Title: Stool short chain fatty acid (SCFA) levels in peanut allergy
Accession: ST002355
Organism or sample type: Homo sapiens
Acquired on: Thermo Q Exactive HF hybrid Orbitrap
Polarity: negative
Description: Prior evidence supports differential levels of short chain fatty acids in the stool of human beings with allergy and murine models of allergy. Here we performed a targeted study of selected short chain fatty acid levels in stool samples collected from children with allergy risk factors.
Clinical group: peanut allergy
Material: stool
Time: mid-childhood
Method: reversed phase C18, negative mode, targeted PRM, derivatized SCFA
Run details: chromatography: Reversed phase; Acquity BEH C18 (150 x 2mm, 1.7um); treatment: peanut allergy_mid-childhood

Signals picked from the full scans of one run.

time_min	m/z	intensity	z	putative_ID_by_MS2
4.81	204.0520	5.2e4	-
4.85	213.0626	5.1e4	-
4.85	238.0945	5.0e4	-
4.89	210.0516	8.9e4	-
4.90	155.9905	1.0e5	-
5.27	173.0826	5.8e4	-
5.32	247.0837	8.7e4	-
5.32	331.0663	7.0e4	-
5.33	263.0787	1.2e6	1
5.34	249.0993	5.1e4	-
5.63	224.0675	2.0e5	1
5.69	181.0441	5.9e4	-
5.71	180.0408	7.5e5	-
5.86	194.0098	6.4e4	-
5.88	196.0674	1.0e5	-
5.88	256.0841	5.0e4	-
5.89	173.0827	8.3e4	-
5.89	299.0011	5.1e4	-
5.90	197.0752	2.8e7	1
5.90	233.0524	1.3e6	1
5.90	181.0803	3.9e5	1
5.90	198.0725	2.9e5	1
5.90	232.0306	2.8e5	-
5.90	180.9229	1.2e5	-
5.90	248.9604	1.1e5	-
5.90	260.0717	8.4e4	-
5.90	297.0008	6.2e4	-
5.90	409.9860	6.1e4	-
5.90	257.0528	6.1e4	-
5.90	183.0959	6.1e4	-
5.90	392.1407	6.0e4	-
5.90	153.0519	5.5e4	-
5.90	395.1594	5.2e4	-
5.90	262.0446	7.7e4	-
5.90	214.8326	7.3e4	-
5.90	231.0370	6.6e4	-
5.90	178.0250	6.5e4	-
5.90	266.0714	5.8e4	-
5.90	338.9795	5.6e4	-
5.91	195.0539	1.7e5	1
5.91	341.9984	8.4e4	-
5.91	178.0615	4.4e5	1
5.91	265.0636	1.1e5	-
5.91	310.9312	6.9e4	-
5.92	194.0566	1.8e7	1
5.92	230.0336	7.9e5	-	C8H9ClN3O3-
5.92	196.0692	2.0e5	-
5.92	193.0490	1.4e5	-
5.92	236.9294	5.4e4	-
5.92	215.8681	5.2e4	-
5.92	212.8344	6.7e4	-
5.93	195.0539	1.7e5	-
5.93	406.9673	4.9e4	-
5.94	207.8363	2.1e5	-
5.94	205.8391	1.9e5	-
5.94	187.0064	9.8e4	-
5.95	164.0457	3.9e5	-
5.99	194.1052	5.0e4	-
6.04	252.0990	7.3e4	-
6.25	266.0784	5.8e4	-
6.25	233.9535	5.5e4	-
6.44	257.0682	5.4e4	-
6.61	212.0938	5.5e4	-
6.91	187.0969	1.2e5	-
6.92	157.0511	2.9e5	-
6.99	213.0891	7.3e4	-
7.00	206.0568	6.3e4	-
7.01	209.8334	5.7e4	-
7.02	213.1583	2.1e5	-
7.02	157.0510	3.0e5	-
7.02	159.0667	2.6e5	-
7.02	210.0781	6.9e4	-
7.04	315.0295	5.1e4	-
7.05	203.9390	1.8e5	-
7.05	358.0267	9.6e4	-
7.05	205.9372	6.5e4	-
7.05	426.0143	6.4e4	-
7.05	213.1036	3.8e7	1
7.05	251.0778	6.3e5	1
7.05	197.1087	4.4e5	1
7.05	250.0840	1.9e5	-
7.05	180.9228	1.1e5	-
7.05	337.9691	5.3e4	-
7.05	259.1097	5.3e4	-
7.06	214.1008	4.0e5	1
7.06	159.0666	2.6e5	-
7.06	282.0995	5.2e4	-
7.06	276.0997	1.5e5	-
7.06	199.1243	9.3e4	-
7.06	427.2156	8.8e4	-
7.07	249.0807	1.8e6	-
7.07	281.0917	1.5e5	1
7.07	311.0716	6.2e4	-
7.07	194.9732	4.3e5	-
7.07	311.0811	4.9e4	-
7.08	212.0976	1.0e6	-
7.09	244.0493	3.9e5	1
7.10	192.0772	1.6e5	1
7.10	207.0646	5.5e4	-
7.10	208.0723	9.9e6	1
7.10	209.0697	8.6e4	-
7.49	260.0442	1.9e5	-
7.49	306.0498	8.4e4	-
7.56	272.0348	8.5e4	-
7.64	210.0516	5.1e4	-
7.78	187.0731	4.9e4	-
7.81	187.0729	5.1e4	-
7.85	187.0730	4.9e4	-
7.85	225.0992	5.5e4	-
7.90	220.0725	7.4e4	-
7.93	187.0730	5.0e4	-
8.05	187.0731	5.5e4	-
8.09	286.0835	6.6e4	-
8.17	162.0664	5.3e5	-
8.17	189.0412	1.0e5	-
8.17	187.0730	7.9e4	-
8.18	187.0732	6.8e4	-
8.19	225.1663	4.6e5	1
8.19	323.0841	8.2e4	-
8.19	438.0174	6.5e4	-
8.20	157.0511	7.2e5	-
8.20	170.0563	2.4e5	-
8.20	189.0411	1.7e5	-
8.20	157.0609	1.2e5	-
8.20	174.0301	6.2e4	-
8.20	194.0759	5.4e4	-
8.20	299.0900	5.2e4	-
8.20	217.1092	5.2e4	-
8.20	271.1314	5.0e4	-
8.21	226.1042	5.9e5	-
8.21	211.1276	1.4e5	1
8.22	225.1068	5.9e7	1
8.22	293.0948	2.7e5	1
8.22	451.2220	1.9e5	1
8.22	209.1119	7.3e5	1
8.22	309.1397	8.4e4	-
8.22	323.0748	6.8e4	-
8.22	339.0876	6.1e4	-
8.22	325.0322	5.0e4	-
8.23	261.0839	2.9e6	1
8.23	288.1030	1.9e5	-
8.23	224.1004	1.9e5	-
8.23	257.1334	5.5e4	-
8.23	241.1019	5.3e4	-
8.23	197.8073	5.1e4	-
8.26	157.0510	7.0e5	-
8.26	184.0721	2.2e5	-
8.26	223.0834	2.0e5	-
8.26	222.0994	8.0e4	-
8.26	186.0414	7.6e4	-
8.26	192.0408	7.0e4	-
8.26	222.0785	6.4e4	-
8.26	197.0463	5.8e4	-
8.26	225.0784	7.3e4	-
8.26	187.0731	5.5e4	-
8.29	221.8005	5.7e4	-
8.30	229.1319	1.1e5	-
8.31	271.1128	9.6e4	-
8.31	263.0811	7.2e5	-
8.31	262.0875	2.0e5	-
8.31	203.9390	1.8e5	-
8.31	288.1031	1.7e5	-
8.31	370.0297	9.6e4	-
8.31	228.1142	4.8e4	-
8.31	225.1676	4.2e5	1
8.31	451.2220	1.9e5	1
8.31	222.1461	8.8e4	-
8.31	227.1071	6.2e4	-
8.31	187.0730	6.1e4	-
8.32	180.9228	6.8e4	-
8.32	327.0325	6.1e4	-
8.32	325.0322	5.0e4	-
8.32	174.0299	5.6e4	-
8.32	320.1265	5.2e4	-
8.33	225.0472	4.3e5	1
8.33	176.0224	5.5e4	-
8.33	192.0601	5.4e4	-
8.33	171.0403	5.2e4	-
8.33	225.1650	2.8e5	-
8.33	260.0621	1.8e5	-
8.33	448.2032	1.0e5	-
8.33	187.0732	6.9e4	-
8.33	205.9659	5.2e4	-
8.34	211.0388	5.4e4	-
8.34	194.9732	6.3e5	1
8.34	223.0854	1.7e5	-
8.34	208.1088	5.6e4	-
8.35	222.0882	1.7e7	1	C10H12N3O3-
8.35	258.0651	5.1e5	1	C10H13ClN3O3-
8.35	275.0114	1.4e5	-
8.35	173.9254	6.2e4	-
8.35	277.0094	5.5e4	-
8.35	206.0930	2.4e5	-
8.35	190.9279	2.4e5	-
8.35	221.0806	7.4e4	-
8.35	290.0759	7.4e4	-
8.36	268.1053	5.1e4	-
8.36	254.0684	4.9e4	-
8.37	174.0301	7.4e4	-
8.37	365.1482	5.4e4	-
